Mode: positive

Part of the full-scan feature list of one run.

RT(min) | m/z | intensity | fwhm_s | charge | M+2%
17.06 | 536.153 | 5.2e0 | 4 | - | -
17.07 | 576.544 | 3.1e1 | 6 | - | -
17.07 | 606.604 | 2.9e1 | 6 | - | -
17.07 | 129.989 | 2.3e1 | 6 | - | -
17.07 | 630.595 | 2.1e1 | 4 | - | -
17.07 | 583.581 | 1.4e1 | 7 | - | -
17.07 | 468.446 | 1.1e1 | 6 | - | -
17.07 | 530.468 | 9.1e0 | 5 | - | -
17.07 | 659.613 | 7.9e0 | 5 | - | -
17.08 | 632.620 | 2.3e1 | 6 | - | -
17.08 | 536.514 | 2.3e1 | 5 | - | -
17.08 | 624.645 | 1.9e1 | 7 | - | -
17.08 | 102.093 | 1.6e1 | 4 | - | -
17.09 | 443.343 | 3.5e1 | 4 | - | -
17.09 | 592.587 | 3.5e1 | 4 | - | -
17.09 | 111.021 | 2.8e1 | 14 | - | -
17.09 | 644.594 | 2.7e1 | 5 | - | -
17.09 | 596.609 | 2.6e1 | 6 | - | -
17.09 | 149.933 | 1.4e1 | 6 | - | -
17.10 | 578.568 | 3.6e1 | 6 | - | -
17.10 | 419.308 | 2.5e1 | 7 | - | -
17.10 | 650.648 | 1.9e1 | 3 | - | -
17.10 | 451.389 | 7.1e0 | 5 | - | -
17.11 | 536.528 | 2.9e1 | 3 | - | -
17.11 | 548.507 | 2.5e1 | 7 | - | -
17.12 | 580.571 | 3.8e1 | 3 | - | -
17.12 | 575.400 | 1.9e1 | 3 | - | -
17.12 | 621.631 | 1.3e1 | 5 | - | -
17.12 | 618.598 | 3.0e1 | 17 | - | -
17.12 | 604.577 | 2.8e1 | 8 | - | -
17.12 | 591.556 | 1.9e1 | 3 | - | -
17.12 | 570.458 | 1.4e1 | 3 | - | -
17.12 | 716.702 | 1.3e1 | 4 | - | -
17.12 | 528.548 | 9.1e0 | 4 | - | -
17.13 | 610.629 | 2.7e1 | 7 | - | -
17.13 | 648.644 | 2.5e1 | 11 | - | -
17.13 | 565.541 | 1.8e1 | 6 | - | -
17.13 | 574.535 | 1.8e1 | 4 | - | -
17.13 | 469.937 | 6.1e0 | 4 | - | -
17.14 | 664.467 | 2.9e1 | 7 | - | -
17.14 | 526.429 | 1.6e1 | 10 | - | -
17.14 | 600.553 | 1.6e1 | 3 | - | -
17.14 | 678.692 | 1.4e1 | 6 | - | -
17.14 | 188.957 | 1.2e1 | 3 | - | -
17.14 | 611.186 | 1.0e1 | 4 | - | -
17.14 | 110.020 | 9.1e0 | 4 | - | -
17.15 | 605.573 | 2.4e1 | 4 | - | -
17.15 | 567.582 | 2.0e1 | 8 | - | -
17.15 | 560.529 | 1.9e1 | 4 | - | -
17.15 | 687.674 | 8.9e0 | 4 | - | -
17.15 | 112.114 | 7.1e0 | 4 | - | -
17.16 | 694.493 | 3.8e1 | 6 | - | -
17.16 | 413.273 | 3.7e1 | 15 | - | -
17.16 | 103.958 | 2.2e1 | 4 | - | -
17.16 | 112.085 | 1.5e1 | 3 | - | -
17.16 | 638.673 | 1.4e1 | 6 | - | -
17.16 | 661.644 | 1.2e1 | 3 | - | -
17.17 | 441.305 | 2.8e1 | 7 | - | -
17.17 | 616.581 | 2.2e1 | 6 | - | -
17.17 | 171.141 | 1.7e1 | 4 | - | -
17.17 | 520.480 | 1.4e1 | 6 | - | -
17.17 | 656.623 | 1.4e1 | 4 | - | -
17.17 | 620.605 | 3.5e1 | 13 | - | -
17.17 | 634.620 | 3.3e1 | 6 | - | -
17.17 | 619.602 | 2.1e1 | 8 | - | -
17.17 | 420.323 | 1.3e1 | 4 | - | -
17.17 | 490.426 | 1.1e1 | 3 | - | -
17.17 | 157.088 | 1.1e1 | 7 | - | -
17.18 | 566.571 | 3.4e1 | 5 | - | -
17.18 | 590.563 | 3.2e1 | 10 | - | -
17.18 | 141.956 | 2.6e1 | 4 | - | -
17.18 | 129.988 | 1.9e1 | 9 | - | -
17.19 | 577.552 | 1.9e1 | 6 | - | -
17.19 | 341.265 | 7.1e0 | 5 | - | -
17.20 | 487.362 | 3.3e1 | 6 | - | -
17.20 | 562.533 | 2.4e1 | 8 | - | -
17.20 | 560.519 | 2.2e1 | 4 | - | -
17.20 | 684.638 | 1.7e1 | 5 | - | -
17.20 | 518.478 | 1.0e1 | 6 | - | -
17.21 | 103.955 | 2.1e1 | 6 | - | -
17.21 | 621.616 | 2.0e1 | 5 | - | -
17.21 | 676.691 | 1.8e1 | 9 | - | -
17.21 | 498.484 | 1.1e1 | 5 | - | -
17.21 | 445.323 | 7.8e0 | 5 | - | -
17.22 | 602.564 | 2.2e1 | 2 | - | -
17.22 | 124.091 | 9.1e0 | 6 | - | -
17.23 | 273.167 | 3.8e1 | 5 | - | -
17.23 | 265.965 | 3.6e1 | 9 | - | -
17.23 | 596.608 | 3.1e1 | 3 | - | -
17.23 | 568.569 | 3.0e1 | 13 | - | -
17.23 | 158.965 | 2.4e1 | 12 | - | -
17.23 | 391.290 | 2.0e1 | 3 | - | -
17.23 | 702.682 | 1.9e1 | 3 | - | -
17.23 | 588.554 | 1.7e1 | 2 | - | -
17.23 | 593.586 | 1.7e1 | 5 | - | -
17.23 | 611.614 | 1.6e1 | 6 | - | -
17.23 | 705.136 | 1.2e1 | 4 | - | -
17.23 | 112.089 | 1.1e1 | 4 | - | -
17.23 | 197.981 | 1.0e1 | 4 | - | -
17.23 | 182.194 | 3.7e1 | 10 | - | -
